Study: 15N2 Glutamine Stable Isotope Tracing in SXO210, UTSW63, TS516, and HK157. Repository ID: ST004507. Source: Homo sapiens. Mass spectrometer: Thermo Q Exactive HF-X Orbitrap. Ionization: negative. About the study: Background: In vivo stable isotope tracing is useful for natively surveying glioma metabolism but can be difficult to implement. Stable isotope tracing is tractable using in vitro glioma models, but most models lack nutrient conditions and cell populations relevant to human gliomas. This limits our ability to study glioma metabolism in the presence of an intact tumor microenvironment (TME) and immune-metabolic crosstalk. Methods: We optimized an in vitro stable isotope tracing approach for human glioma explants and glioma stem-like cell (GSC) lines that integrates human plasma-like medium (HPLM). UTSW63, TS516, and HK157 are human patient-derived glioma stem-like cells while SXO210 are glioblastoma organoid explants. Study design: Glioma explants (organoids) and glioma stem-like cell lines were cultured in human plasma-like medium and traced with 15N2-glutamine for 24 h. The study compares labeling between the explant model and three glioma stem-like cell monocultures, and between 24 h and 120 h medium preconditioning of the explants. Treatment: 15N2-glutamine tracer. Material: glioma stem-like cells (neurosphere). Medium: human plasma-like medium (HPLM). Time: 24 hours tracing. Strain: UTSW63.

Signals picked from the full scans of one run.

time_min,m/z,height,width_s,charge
9.60,115.999,5.5e5,5,-
9.60,110.007,3.9e4,11,-
9.60,237.124,3.8e4,46,-
9.62,259.022,1.5e5,11,-
9.62,538.860,5.4e4,20,-
9.62,262.076,3.5e4,33,-
9.62,181.072,3.4e4,39,-
9.64,137.998,8.0e4,7,-
9.64,182.996,5.2e4,9,-
9.64,251.032,5.0e4,39,-
9.64,141.048,4.7e4,19,-
9.64,155.037,3.6e4,59,-
9.64,270.942,3.5e4,58,-
9.65,139.999,2.0e5,34,-
9.65,118.969,8.8e4,22,-
9.65,202.026,3.5e4,60,-
9.65,120.971,3.3e4,5,-
9.67,136.999,6.4e5,32,-
9.67,146.046,4.5e5,5,-
9.67,210.931,3.6e5,52,-
9.67,124.007,2.8e5,5,-
9.67,116.972,2.6e5,80,-
9.67,92.928,2.0e5,5,-
9.67,174.040,1.6e5,4,-
9.67,94.925,1.2e5,7,-
9.67,98.967,9.2e4,5,-
9.67,209.934,8.2e4,86,-
9.67,288.909,7.5e4,80,-
9.67,102.056,5.5e4,4,-
9.67,119.947,5.0e4,12,-
9.67,238.910,3.9e4,52,-
9.67,143.021,3.4e4,62,-
9.69,99.006,4.9e5,43,-
9.69,275.088,9.0e4,8,-
9.69,154.967,3.3e4,9,-
9.69,155.038,3.2e4,7,-
9.71,109.004,5.1e5,5,-
9.71,204.913,1.0e5,83,-
9.71,318.864,4.0e4,76,-
9.71,282.957,3.7e4,63,-
